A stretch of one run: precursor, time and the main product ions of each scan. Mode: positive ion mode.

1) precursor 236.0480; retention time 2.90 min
mz:
162.059 144.049 134.066 210.048 116.054 228.058 220.032 163.063 202.021 219.152 192.035 176.111 208.011 218.010
RelativeIntensity:
1.00 0.19 0.18 0.16 0.14 0.14 0.10 0.09 0.08 0.07 0.07 0.05 0.05 0.04

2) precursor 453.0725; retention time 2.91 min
mz:
282.032 264.021 162.059 245.189 86.102 300.043 208.065 246.013 256.053 283.035 190.053 238.042 163.062 220.032
RelativeIntensity:
1.00 0.46 0.41 0.36 0.26 0.22 0.18 0.17 0.16 0.15 0.11 0.11 0.09 0.07

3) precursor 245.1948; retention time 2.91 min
mz:
162.059 238.042 86.102 210.048 220.032 228.058 144.049 192.037 134.064 202.021 236.026 116.054 208.032 163.064
RelativeIntensity:
1.00 0.23 0.15 0.14 0.13 0.12 0.11 0.10 0.09 0.08 0.08 0.07 0.05 0.04

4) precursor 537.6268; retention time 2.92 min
mz:
162.059 208.064 453.063 282.032 190.054 471.074 264.022 454.065 163.062 283.036 300.042 209.067 246.011 236.043
RelativeIntensity:
1.00 0.63 0.59 0.51 0.31 0.25 0.16 0.16 0.10 0.08 0.08 0.07 0.07 0.06

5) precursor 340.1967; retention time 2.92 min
mz:
147.060 121.080 322.179 162.059 119.065 163.090 148.062 278.154 132.105 145.080 147.097 120.073 133.080 92.055
RelativeIntensity:
1.00 0.28 0.19 0.12 0.08 0.08 0.07 0.06 0.05 0.05 0.04 0.04 0.04 0.03

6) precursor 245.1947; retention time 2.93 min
mz:
162.060 86.102 238.042 220.032 210.048 144.049 228.059 134.065 202.022 116.054 192.038 236.027 163.061 155.122
RelativeIntensity:
1.00 0.31 0.24 0.17 0.15 0.13 0.13 0.10 0.09 0.08 0.08 0.08 0.05 0.04

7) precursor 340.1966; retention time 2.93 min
mz:
147.060 121.081 322.181 162.058 148.063 119.065 163.092 147.095 278.152 110.067 122.084 84.085 120.075 86.102
RelativeIntensity:
1.00 0.32 0.20 0.12 0.11 0.10 0.09 0.06 0.06 0.04 0.04 0.04 0.04 0.04

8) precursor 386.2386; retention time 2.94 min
mz:
110.076 340.227 156.081 162.059 84.087 341.225 384.213 338.211 342.241 112.091 95.066 384.247 136.081 208.063
RelativeIntensity:
1.00 0.55 0.44 0.17 0.16 0.13 0.11 0.09 0.08 0.08 0.07 0.07 0.07 0.07

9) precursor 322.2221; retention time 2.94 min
mz:
151.128 278.226 235.185 280.206 276.211 279.229 278.137 162.059 320.202 234.199 152.132 236.217 110.076 281.209
RelativeIntensity:
1.00 0.97 0.46 0.38 0.29 0.20 0.19 0.18 0.15 0.12 0.10 0.08 0.07 0.07

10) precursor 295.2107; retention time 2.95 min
mz:
150.082 206.121 107.054 278.178 162.059 151.085 252.048 282.030 207.124 102.096 149.064 120.085 208.061 84.087
RelativeIntensity:
1.00 0.26 0.22 0.17 0.12 0.08 0.06 0.04 0.04 0.04 0.04 0.04 0.04 0.03

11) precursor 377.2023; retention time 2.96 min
mz:
218.106 130.054 117.059 200.096 216.092 234.126 188.095 99.049 162.060 219.110 136.081 86.102 154.090 120.085
RelativeIntensity:
1.00 0.34 0.31 0.23 0.16 0.13 0.12 0.12 0.12 0.11 0.11 0.10 0.09 0.09

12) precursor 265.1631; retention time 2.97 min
mz:
120.085 177.061 145.033 221.060 247.074 116.075 149.064 72.087 121.089 117.039 103.059 166.090 203.049 162.058
RelativeIntensity:
1.00 0.49 0.41 0.25 0.22 0.17 0.11 0.10 0.10 0.09 0.08 0.08 0.07 0.07

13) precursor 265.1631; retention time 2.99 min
mz:
120.085 221.059 116.076 177.064 72.087 145.034 247.075 103.059 121.088 166.091 203.050 70.072 110.075 248.078
RelativeIntensity:
1.00 0.23 0.18 0.17 0.17 0.13 0.11 0.10 0.08 0.08 0.07 0.07 0.04 0.04

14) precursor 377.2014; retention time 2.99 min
mz:
218.106 117.059 130.055 86.103 200.096 99.050 120.086 110.076 136.079 84.086 188.096 170.085 84.049 156.083
RelativeIntensity:
1.00 0.41 0.32 0.23 0.22 0.18 0.18 0.18 0.18 0.17 0.17 0.16 0.14 0.14

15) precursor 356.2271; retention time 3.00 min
mz:
110.076 310.215 156.081 354.201 84.086 162.060 86.101 282.029 146.065 157.083 130.090 183.118 84.051 169.082
RelativeIntensity:
1.00 0.46 0.41 0.12 0.10 0.10 0.09 0.09 0.08 0.07 0.07 0.07 0.07 0.07

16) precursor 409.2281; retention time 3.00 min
mz:
250.131 146.085 233.153 132.106 117.058 214.111 136.080 251.138 86.101 162.059 99.049 128.075 187.148 259.164
RelativeIntensity:
1.00 0.47 0.46 0.36 0.32 0.27 0.24 0.23 0.23 0.22 0.21 0.18 0.18 0.17

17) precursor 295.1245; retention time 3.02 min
mz:
136.067 162.045 120.049 84.086 150.082 86.103 137.068 129.106 119.040 119.053 107.055 91.061 120.086 247.184
RelativeIntensity:
1.00 0.51 0.21 0.10 0.10 0.08 0.08 0.07 0.06 0.06 0.05 0.05 0.04 0.04

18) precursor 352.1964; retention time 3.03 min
mz:
248.143 129.106 86.102 350.210 176.075 110.077 84.086 249.128 136.080 155.085 162.057 120.085 306.221 130.093
RelativeIntensity:
1.00 0.39 0.34 0.34 0.28 0.26 0.25 0.25 0.21 0.17 0.14 0.12 0.12 0.11

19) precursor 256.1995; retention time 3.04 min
mz:
238.184 220.173 239.187 96.086 221.178 108.086 94.070 122.101 110.102 84.086 124.118 192.179 107.091 79.059
RelativeIntensity:
1.00 0.59 0.12 0.08 0.07 0.06 0.05 0.05 0.04 0.04 0.04 0.03 0.03 0.03

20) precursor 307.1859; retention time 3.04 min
mz:
70.071 112.091 137.063 170.100 84.087 110.076 203.037 146.063 221.049 162.060 264.210 130.070 205.173 146.031
RelativeIntensity:
1.00 0.73 0.33 0.30 0.20 0.17 0.16 0.16 0.15 0.14 0.14 0.13 0.10 0.09

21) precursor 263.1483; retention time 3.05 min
mz:
120.085 116.075 103.059 84.087 121.088 70.071 93.076 110.076 184.136 130.093 121.105 129.106 170.066 130.071
RelativeIntensity:
1.00 0.23 0.11 0.10 0.05 0.05 0.05 0.05 0.04 0.04 0.04 0.04 0.03 0.03

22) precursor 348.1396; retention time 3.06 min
mz:
330.122 132.049 244.111 248.143 329.117 129.107 331.127 249.127 176.077 211.092 105.063 133.054 245.113 155.086
RelativeIntensity:
1.00 0.39 0.34 0.26 0.14 0.12 0.12 0.09 0.08 0.07 0.07 0.07 0.07 0.07

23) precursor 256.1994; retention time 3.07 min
mz:
238.184 220.173 239.187 221.176 108.086 96.086 122.102 124.117 192.179 94.070 107.089 93.075 110.101 218.158
RelativeIntensity:
1.00 0.58 0.11 0.07 0.06 0.06 0.05 0.04 0.03 0.03 0.03 0.03 0.02 0.02

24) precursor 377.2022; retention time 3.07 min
mz:
218.106 117.060 200.096 202.112 130.055 99.049 228.090 190.112 74.066 188.096 377.198 219.112 359.182 84.050
RelativeIntensity:
1.00 0.47 0.29 0.18 0.16 0.14 0.13 0.11 0.11 0.11 0.09 0.08 0.07 0.06

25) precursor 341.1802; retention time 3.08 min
mz:
108.049 166.054 297.148 126.060 138.059 122.065 251.143 86.102 170.122 148.043 298.153 110.075 109.054 167.059
RelativeIntensity:
1.00 0.95 0.91 0.65 0.38 0.29 0.24 0.19 0.14 0.11 0.11 0.07 0.07 0.07

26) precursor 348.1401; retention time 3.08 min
mz:
330.123 132.049 244.112 248.143 329.116 84.087 86.102 331.126 129.108 130.052 105.063 110.075 170.085 211.087
RelativeIntensity:
1.00 0.58 0.49 0.20 0.19 0.14 0.13 0.13 0.12 0.12 0.11 0.11 0.09 0.09

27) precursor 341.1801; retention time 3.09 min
mz:
108.049 166.054 297.148 126.059 138.059 122.065 251.143 86.102 170.122 298.151 109.054 148.044 130.091 120.049
RelativeIntensity:
1.00 0.87 0.79 0.55 0.45 0.26 0.23 0.23 0.11 0.11 0.08 0.08 0.07 0.07

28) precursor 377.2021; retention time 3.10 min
mz:
218.106 117.059 200.096 202.111 130.053 99.050 228.091 188.095 219.110 190.112 74.066 84.050 359.182 130.091
RelativeIntensity:
1.00 0.44 0.39 0.25 0.19 0.14 0.13 0.13 0.12 0.10 0.10 0.10 0.08 0.08

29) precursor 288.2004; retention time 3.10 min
mz:
170.100 129.107 130.128 216.106 72.086 168.085 180.086 84.086 86.103 156.084 182.100 226.089 171.106 110.076
RelativeIntensity:
1.00 0.65 0.30 0.30 0.30 0.27 0.21 0.20 0.18 0.17 0.17 0.16 0.14 0.12

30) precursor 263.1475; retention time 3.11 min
mz:
120.086 116.075 103.060 234.128 70.071 121.089 146.065 190.051 247.070 144.086 261.130 130.070 184.136 202.090
RelativeIntensity:
1.00 0.24 0.16 0.09 0.09 0.08 0.07 0.06 0.06 0.05 0.05 0.05 0.04 0.04

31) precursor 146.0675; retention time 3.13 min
mz:
128.054 146.065 129.052 91.059 117.061 105.050 118.069 130.049 119.054 77.045 101.044 95.053 127.047
RelativeIntensity:
1.00 0.44 0.30 0.14 0.07 0.07 0.05 0.05 0.04 0.04 0.03 0.03 0.02

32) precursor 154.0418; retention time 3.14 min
mz:
128.054 146.064 145.058 129.052 91.060 56.974 147.067 132.049 117.063 129.033
RelativeIntensity:
1.00 0.79 0.13 0.11 0.11 0.05 0.05 0.05 0.05 0.05

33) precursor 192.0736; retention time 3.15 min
mz:
146.064 128.054 132.049 118.070 147.068 129.054 91.060
RelativeIntensity:
1.00 0.54 0.10 0.07 0.07 0.05 0.03

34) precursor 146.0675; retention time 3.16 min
mz:
128.054 146.065 129.051 91.060 117.061 105.049 130.048 118.068 119.054 95.056 101.044 77.044
RelativeIntensity:
1.00 0.39 0.28 0.13 0.08 0.07 0.07 0.05 0.04 0.03 0.02 0.02

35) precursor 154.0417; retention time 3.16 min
mz:
128.054 146.064 129.054 145.057 132.050 56.972 117.062 130.070 144.048 118.068 105.053 91.058 147.069
RelativeIntensity:
1.00 0.59 0.19 0.11 0.08 0.06 0.06 0.06 0.05 0.05 0.05 0.04 0.04

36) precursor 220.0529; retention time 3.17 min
mz:
146.065 128.054 202.021 184.010 130.069 147.069 118.071 132.049 107.055 203.026 162.061 129.058 174.059 186.026
RelativeIntensity:
1.00 0.35 0.25 0.12 0.11 0.09 0.09 0.08 0.05 0.05 0.04 0.03 0.03 0.03

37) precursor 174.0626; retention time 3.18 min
mz:
128.054 146.064 132.049 129.053 91.061 104.054 118.070 147.067 117.062 130.068 133.052 105.047 103.061
RelativeIntensity:
1.00 0.75 0.34 0.13 0.09 0.09 0.08 0.06 0.05 0.04 0.04 0.02 0.02

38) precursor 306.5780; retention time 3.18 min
mz:
146.064 266.037 238.042 248.027 220.032 240.057 147.068 202.021 128.054 192.069 222.047 284.047 204.037 230.017
RelativeIntensity:
1.00 0.40 0.23 0.19 0.17 0.11 0.11 0.10 0.09 0.09 0.08 0.08 0.07 0.07

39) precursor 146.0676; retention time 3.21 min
mz:
128.054 146.065 129.051 91.059 117.062 105.049 118.069 130.046 101.044 95.054 119.054 77.044 103.060 75.028
RelativeIntensity:
1.00 0.35 0.30 0.16 0.08 0.07 0.06 0.06 0.04 0.04 0.03 0.03 0.02 0.02

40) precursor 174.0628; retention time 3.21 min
mz:
128.054 146.065 132.049 104.054 129.051 118.069 91.058 147.067 117.063 133.052 105.049 103.060 130.069
RelativeIntensity:
1.00 0.96 0.41 0.13 0.13 0.09 0.08 0.05 0.05 0.03 0.03 0.02 0.02

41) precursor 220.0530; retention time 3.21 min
mz:
146.065 128.054 202.022 184.012 130.071 118.070 129.057 147.068 132.048 192.035 204.036 186.026 120.085 107.053
RelativeIntensity:
1.00 0.37 0.26 0.12 0.10 0.09 0.08 0.07 0.06 0.05 0.05 0.05 0.05 0.05

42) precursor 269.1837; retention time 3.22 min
mz:
133.106 179.111 105.075 107.090 147.121 145.106 173.138 191.147 119.090 135.084 93.076 159.121 95.090 238.040
RelativeIntensity:
1.00 0.99 0.71 0.71 0.66 0.60 0.59 0.57 0.55 0.53 0.52 0.52 0.52 0.51

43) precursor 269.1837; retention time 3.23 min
mz:
133.106 107.091 147.121 105.075 179.110 173.137 119.090 109.106 238.043 135.086 145.106 209.111 175.122 131.090
RelativeIntensity:
1.00 0.68 0.61 0.59 0.55 0.48 0.48 0.43 0.42 0.38 0.37 0.37 0.36 0.36

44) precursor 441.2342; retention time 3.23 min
mz:
357.184 120.085 264.127 198.096 405.205 132.085 214.052 246.117 358.186 291.175 311.179 210.117 202.090 279.173
RelativeIntensity:
1.00 0.60 0.54 0.36 0.35 0.23 0.21 0.21 0.20 0.19 0.14 0.14 0.12 0.12

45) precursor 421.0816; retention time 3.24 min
mz:
266.037 248.027 146.065 86.101 173.133 163.044 110.077 238.042 267.043 276.201 284.043 201.128 230.021 136.080
RelativeIntensity:
1.00 0.40 0.36 0.24 0.20 0.18 0.17 0.15 0.14 0.13 0.13 0.13 0.13 0.12

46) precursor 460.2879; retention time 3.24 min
mz:
173.133 147.081 201.127 86.102 130.055 260.164 323.095 174.137 146.065 266.036 269.136 261.168 422.164 116.076
RelativeIntensity:
1.00 0.55 0.39 0.30 0.28 0.27 0.13 0.13 0.11 0.10 0.08 0.08 0.08 0.08

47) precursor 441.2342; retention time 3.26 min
mz:
214.051 251.129 357.183 120.085 264.126 132.086 198.096 405.206 291.174 358.187 246.117 311.178 202.091 210.118
RelativeIntensity:
1.00 0.92 0.82 0.72 0.46 0.43 0.40 0.33 0.29 0.22 0.22 0.12 0.12 0.12

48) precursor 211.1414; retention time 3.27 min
mz:
133.106 105.075 109.069 151.116 91.059 147.122 81.076 95.054 79.060 137.065 109.106 107.091 93.074 131.091
RelativeIntensity:
1.00 0.61 0.42 0.35 0.30 0.22 0.18 0.16 0.13 0.12 0.12 0.11 0.11 0.11

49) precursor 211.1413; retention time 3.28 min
mz:
133.106 105.075 151.116 109.070 91.059 81.076 95.055 147.122 109.107 93.075 155.076 119.090 79.060 107.091
RelativeIntensity:
1.00 0.61 0.41 0.41 0.37 0.30 0.20 0.20 0.18 0.17 0.16 0.15 0.15 0.14

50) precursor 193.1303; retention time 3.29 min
mz:
146.065 133.106 105.075 128.054 91.060 132.048 147.067 131.090 118.070 191.158 129.055 134.110 119.091 105.050
RelativeIntensity:
1.00 0.58 0.49 0.42 0.25 0.15 0.12 0.09 0.07 0.06 0.06 0.04 0.04 0.04

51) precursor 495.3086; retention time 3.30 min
mz:
466.272 478.273 467.275 421.215 155.123 452.257 225.094 112.117 350.178 479.276 129.143 100.081 453.260 422.218
RelativeIntensity:
1.00 0.37 0.36 0.32 0.30 0.29 0.20 0.19 0.15 0.14 0.14 0.10 0.10 0.10

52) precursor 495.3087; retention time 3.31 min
mz:
466.272 478.272 421.214 155.123 467.275 452.256 225.094 112.117 350.178 129.143 479.275 100.081 253.089 422.217
RelativeIntensity:
1.00 0.46 0.39 0.39 0.36 0.30 0.28 0.27 0.18 0.17 0.15 0.15 0.12 0.12

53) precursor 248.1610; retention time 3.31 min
mz:
225.095 155.122 112.117 210.072 84.086 107.054 113.076 226.098 91.059 131.053 120.062 182.076 119.053 207.084
RelativeIntensity:
1.00 0.61 0.22 0.19 0.14 0.14 0.12 0.12 0.11 0.11 0.10 0.07 0.07 0.06

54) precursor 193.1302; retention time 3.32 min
mz:
146.064 128.054 105.075 133.106 91.059 147.068 132.049 191.159 129.055 131.090 118.069 105.051 119.091 135.048
RelativeIntensity:
1.00 0.58 0.31 0.27 0.17 0.15 0.14 0.10 0.06 0.05 0.04 0.03 0.03 0.03

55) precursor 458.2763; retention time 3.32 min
mz:
206.121 222.116 205.138 207.125 293.189 441.241 294.220 277.195 276.210 221.132 107.054 223.120 236.131 123.048
RelativeIntensity:
1.00 0.57 0.19 0.16 0.15 0.14 0.14 0.13 0.12 0.12 0.10 0.10 0.09 0.08

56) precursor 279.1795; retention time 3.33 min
mz:
120.086 86.102 191.074 121.090 166.090 163.081 277.194 84.086 167.111 103.058 167.085 87.104 164.074 69.076
RelativeIntensity:
1.00 0.53 0.10 0.08 0.08 0.06 0.05 0.05 0.05 0.05 0.04 0.04 0.04 0.04

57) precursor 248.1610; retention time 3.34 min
mz:
225.095 155.122 112.117 84.086 210.071 226.098 131.054 91.060 107.054 113.076 182.076 120.061 119.054 104.067
RelativeIntensity:
1.00 0.69 0.26 0.17 0.16 0.15 0.14 0.14 0.13 0.12 0.11 0.10 0.09 0.07

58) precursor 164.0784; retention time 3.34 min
mz:
164.074 122.065 118.069 146.064 94.070 104.055 91.060 119.054 117.062 136.081 105.051 162.059 134.065 128.053
RelativeIntensity:
1.00 0.90 0.39 0.35 0.33 0.28 0.25 0.11 0.11 0.10 0.09 0.07 0.06 0.05

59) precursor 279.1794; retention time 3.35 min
mz:
120.085 86.102 191.073 193.048 103.060 121.089 277.196 164.077 107.054 84.086 163.077 149.074 70.070 166.088
RelativeIntensity:
1.00 0.94 0.23 0.20 0.15 0.14 0.14 0.11 0.11 0.09 0.09 0.09 0.08 0.08

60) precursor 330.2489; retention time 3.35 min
mz:
72.087 171.153 86.102 173.133 268.101 231.174 164.076 84.086 120.085 165.079 132.108 199.149 187.045 269.101
RelativeIntensity:
1.00 0.98 0.37 0.30 0.29 0.23 0.21 0.19 0.15 0.15 0.14 0.14 0.11 0.10

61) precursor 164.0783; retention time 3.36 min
mz:
164.075 122.065 94.071 118.069 91.059 104.055 146.065 119.053 116.054 105.050 162.060 136.080 117.061 103.058
RelativeIntensity:
1.00 0.86 0.52 0.40 0.40 0.35 0.34 0.16 0.16 0.14 0.12 0.10 0.09 0.09

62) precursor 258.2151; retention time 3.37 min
mz:
240.199 222.189 241.203 95.091 223.192 81.077 70.072
RelativeIntensity:
1.00 0.38 0.11 0.06 0.05 0.03 0.03

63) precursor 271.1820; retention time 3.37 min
mz:
107.054 155.122 150.072 191.074 112.117 163.080 165.095 84.087 113.076 121.069 223.031 135.049 148.054 241.043
RelativeIntensity:
1.00 0.46 0.45 0.41 0.31 0.22 0.17 0.16 0.14 0.13 0.12 0.12 0.11 0.11

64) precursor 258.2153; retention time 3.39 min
mz:
240.199 222.189 241.203 81.076 223.193 95.090 121.104 70.072
RelativeIntensity:
1.00 0.35 0.12 0.06 0.05 0.05 0.03 0.03

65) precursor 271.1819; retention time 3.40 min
mz:
107.054 155.121 150.071 112.117 191.075 84.086 163.081 211.038 121.070 162.060 241.041 135.048 113.075 165.095
RelativeIntensity:
1.00 0.52 0.51 0.44 0.41 0.25 0.20 0.20 0.19 0.18 0.15 0.14 0.14 0.14

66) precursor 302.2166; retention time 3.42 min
mz:
86.102 143.123 218.157 107.054 102.096 132.107 202.113 129.106 110.077 84.086 189.127 206.121 120.085 123.121
RelativeIntensity:
1.00 0.81 0.35 0.29 0.17 0.17 0.12 0.10 0.10 0.10 0.09 0.09 0.09 0.09

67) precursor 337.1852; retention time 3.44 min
mz:
178.126 178.091 160.115 162.059 132.085 144.142 299.103 84.088 120.084 318.183 86.103 322.161 110.076 105.075
RelativeIntensity:
1.00 0.83 0.83 0.76 0.66 0.28 0.23 0.21 0.19 0.19 0.18 0.16 0.13 0.13

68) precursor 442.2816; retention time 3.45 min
mz:
206.121 205.138 277.195 207.125 276.211 294.221 107.054 425.246 220.137 223.148 72.087 149.064 278.197 426.249
RelativeIntensity:
1.00 0.17 0.17 0.14 0.13 0.11 0.10 0.10 0.07 0.05 0.04 0.04 0.03 0.02

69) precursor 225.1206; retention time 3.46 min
mz:
119.090 91.060 137.100 133.106 163.064 121.105 105.075 121.070 161.100 107.053 131.090 162.059 117.072 125.067
RelativeIntensity:
1.00 0.55 0.46 0.33 0.27 0.20 0.19 0.13 0.13 0.13 0.12 0.12 0.11 0.10

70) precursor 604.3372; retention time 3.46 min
mz:
206.121 520.281 454.271 550.294 275.179 521.285 150.096 586.315 551.296 180.107 568.304 455.276 532.278 425.246
RelativeIntensity:
1.00 0.94 0.75 0.67 0.37 0.37 0.36 0.27 0.26 0.24 0.22 0.21 0.21 0.19

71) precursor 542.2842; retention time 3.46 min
mz:
313.179 265.158 279.173 218.105 295.169 331.190 253.158 200.095 458.231 187.148 279.138 236.116 86.102 251.142
RelativeIntensity:
1.00 0.94 0.84 0.83 0.78 0.50 0.50 0.47 0.45 0.43 0.41 0.40 0.39 0.37

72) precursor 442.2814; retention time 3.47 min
mz:
206.121 205.137 277.195 207.125 107.054 276.210 294.221 425.246 220.137 72.087 149.064 223.148 278.198 426.249
RelativeIntensity:
1.00 0.17 0.16 0.14 0.12 0.11 0.10 0.08 0.07 0.05 0.05 0.04 0.03 0.02

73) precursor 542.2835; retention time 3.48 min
mz:
313.178 218.106 265.158 279.173 295.168 200.096 331.190 236.117 187.148 458.231 253.157 293.153 279.138 251.142
RelativeIntensity:
1.00 0.92 0.91 0.83 0.73 0.70 0.58 0.52 0.52 0.48 0.46 0.38 0.37 0.34

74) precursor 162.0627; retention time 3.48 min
mz:
162.059 116.054 144.049 89.044 120.049 134.065 117.059 90.047 94.070 91.059 105.049 105.075 92.053 129.048
RelativeIntensity:
1.00 0.41 0.21 0.15 0.07 0.06 0.03 0.02 0.01 0.01 0.01 0.01 0.01 0.01

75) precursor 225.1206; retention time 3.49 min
mz:
163.062 162.059 119.090 145.052 135.066 137.101 167.075 91.060 134.064 117.056 164.064 144.047 79.061 121.106
RelativeIntensity:
1.00 0.38 0.30 0.16 0.16 0.14 0.13 0.12 0.11 0.11 0.11 0.10 0.10 0.10

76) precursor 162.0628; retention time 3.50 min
mz:
162.059 116.054 144.049 89.044 134.065 120.049 117.060 145.052 129.049 106.070 92.054 94.069 105.050 117.038
RelativeIntensity:
1.00 0.52 0.25 0.18 0.06 0.06 0.04 0.03 0.02 0.02 0.02 0.01 0.01 0.01

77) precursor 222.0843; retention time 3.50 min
mz:
162.059 144.049 107.054 134.065 116.054 148.044 163.062 206.122
RelativeIntensity:
1.00 0.17 0.14 0.12 0.09 0.07 0.07 0.02

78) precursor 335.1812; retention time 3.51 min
mz:
207.069 175.043 70.071 112.092 147.048 248.069 178.126 160.117 120.084 86.102 119.054 269.108 176.047 84.086
RelativeIntensity:
1.00 0.96 0.85 0.58 0.54 0.41 0.36 0.35 0.26 0.21 0.21 0.17 0.16 0.15

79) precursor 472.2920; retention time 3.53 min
mz:
236.132 206.121 137.064 235.148 277.195 307.205 455.257 237.135 306.220 205.137 294.221 207.125 324.231 276.210
RelativeIntensity:
1.00 0.87 0.23 0.19 0.17 0.16 0.16 0.15 0.14 0.13 0.13 0.12 0.12 0.11

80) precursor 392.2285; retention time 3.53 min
mz:
199.148 98.102 171.153 155.122 86.102 120.085 200.151 319.177 88.081 227.143 166.091 86.066 181.137 142.128
RelativeIntensity:
1.00 0.68 0.37 0.17 0.16 0.15 0.10 0.09 0.08 0.06 0.06 0.06 0.06 0.06

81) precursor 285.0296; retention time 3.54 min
mz:
108.049 156.016 92.055 152.020 130.022 110.065 132.017 157.019 109.051 93.057 158.013 120.060 153.024 65.045
RelativeIntensity:
1.00 0.97 0.67 0.28 0.13 0.08 0.07 0.05 0.04 0.04 0.04 0.04 0.04 0.03

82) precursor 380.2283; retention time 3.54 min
mz:
187.148 86.102 142.127 188.151 101.076 143.124 120.085 74.067 166.092 215.144 169.137 124.118
RelativeIntensity:
1.00 0.19 0.17 0.11 0.09 0.07 0.06 0.04 0.03 0.03 0.03 0.02

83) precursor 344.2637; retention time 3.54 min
mz:
86.102 185.170 229.158 204.067 136.081 70.071 72.088 207.053 130.072 110.076 256.050 146.066 132.107 158.099
RelativeIntensity:
1.00 0.44 0.37 0.23 0.15 0.14 0.12 0.12 0.12 0.12 0.10 0.10 0.09 0.09

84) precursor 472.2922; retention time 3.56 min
mz:
236.132 206.121 137.064 235.148 277.195 455.255 237.135 307.204 205.137 306.221 207.124 276.210 324.231 72.087
RelativeIntensity:
1.00 0.89 0.21 0.18 0.17 0.17 0.16 0.15 0.15 0.14 0.12 0.11 0.11 0.10

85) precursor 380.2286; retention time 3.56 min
mz:
187.148 142.127 86.102 188.151 101.076 120.086 143.123 166.090 74.066 215.142 124.117 169.138 126.132
RelativeIntensity:
1.00 0.20 0.18 0.09 0.08 0.07 0.06 0.06 0.04 0.03 0.03 0.03 0.02

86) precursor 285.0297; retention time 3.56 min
mz:
108.049 156.016 92.055 152.021 110.065 130.021 132.016 109.053 157.018 120.060 93.058 153.026 158.013 65.042
RelativeIntensity:
1.00 0.85 0.67 0.28 0.11 0.10 0.08 0.05 0.05 0.04 0.04 0.03 0.02 0.02

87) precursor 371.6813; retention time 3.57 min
mz:
110.076 217.137 153.070 245.132 120.085 70.071 218.141 111.060 181.065 139.054 170.096 142.036 121.047 171.027
RelativeIntensity:
1.00 0.88 0.47 0.33 0.28 0.25 0.16 0.16 0.16 0.15 0.14 0.13 0.13 0.10

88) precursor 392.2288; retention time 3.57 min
mz:
199.148 98.102 319.175 171.154 86.102 120.085 155.121 200.150 166.090 88.081 320.181 99.104 235.119 181.136
RelativeIntensity:
1.00 0.95 0.67 0.42 0.22 0.19 0.18 0.12 0.12 0.11 0.11 0.10 0.07 0.06

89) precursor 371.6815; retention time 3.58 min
mz:
110.076 217.137 153.070 120.085 245.131 70.072 86.101 111.060 93.049 181.065 154.071 171.027 142.036 170.097
RelativeIntensity:
1.00 0.79 0.53 0.33 0.29 0.25 0.14 0.13 0.12 0.12 0.12 0.11 0.11 0.10

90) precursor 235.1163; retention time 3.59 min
mz:
191.085 147.096 161.112 173.075 217.101 145.080 118.070 189.105 137.064 174.081 192.091 120.086 146.085 202.078
RelativeIntensity:
1.00 0.48 0.33 0.32 0.29 0.20 0.17 0.13 0.10 0.08 0.07 0.07 0.06 0.06

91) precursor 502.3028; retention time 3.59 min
mz:
236.132 307.205 306.220 137.064 235.147 237.135 324.231 485.268 253.158 250.147 179.074 486.270 423.323 245.153
RelativeIntensity:
1.00 0.20 0.17 0.17 0.17 0.17 0.14 0.11 0.08 0.07 0.04 0.04 0.04 0.04

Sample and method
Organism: Mus musculus
Instrument: impact
Treatment: Trypanosoma cruzi infection (CL+Luc)
Method: LC-MS C18 positive ESI, maXis Impact
Time: day 28 post-infection
Infection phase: post
Extract: 50% methanol
Health: Chagas disease (infected)
Material: feces
Latitude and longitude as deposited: 32.84 N, 117.26 W
